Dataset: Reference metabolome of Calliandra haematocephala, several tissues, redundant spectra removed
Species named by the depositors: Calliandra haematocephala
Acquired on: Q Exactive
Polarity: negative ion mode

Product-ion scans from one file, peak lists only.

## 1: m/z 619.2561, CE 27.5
459.1823:100
533.2193:93
619.2557:76
518.1959:54
473.1990:17
416.1649:13
460.1871:12
534.2238:11
532.2091:10
587.2336:7
519.2007:6
474.2015:6
415.1538:4
401.1407:3
430.1796:3

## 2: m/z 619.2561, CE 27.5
459.1822:100
533.2191:97
619.2558:79
518.1954:46
473.1972:18
416.1639:14
460.1878:13
534.2252:13
532.2129:9
587.2285:9
61.9883:7
474.2068:4
519.1978:4
415.1586:3

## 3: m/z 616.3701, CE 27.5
61.9883:100
78.9589:5
255.2329:5
553.3726:5

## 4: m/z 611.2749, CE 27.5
96.9696:100
78.9591:78
96.9600:64
277.2173:6
79.9574:4

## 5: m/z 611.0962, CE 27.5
125.0247:100
169.0138:81
78.9589:74
169.9154:65
59.0139:58
154.1275:56
305.0666:56
527.0049:54
61.9881:52

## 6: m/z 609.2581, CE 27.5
61.9883:100
523.1852:39
169.0143:37
80.9652:30
125.0245:26
609.2593:24
225.0076:9
457.0775:6
94.9809:5
79.9574:5
164.9864:5
305.0661:4
71.0139:4
524.1888:3

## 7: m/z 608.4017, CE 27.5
61.9883:100
169.0139:5
125.0246:3

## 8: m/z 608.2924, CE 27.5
61.9883:100
169.0142:8
80.9652:7
125.0245:6

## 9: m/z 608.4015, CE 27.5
61.9883:100

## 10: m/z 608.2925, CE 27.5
61.9883:100
169.0144:3

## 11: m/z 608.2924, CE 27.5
61.9883:100

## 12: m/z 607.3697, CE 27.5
89.0245:100
88.9881:45
60.9930:7
78.9591:7
88.0041:6
87.0086:5
125.0244:5
455.4310:4
551.9270:4
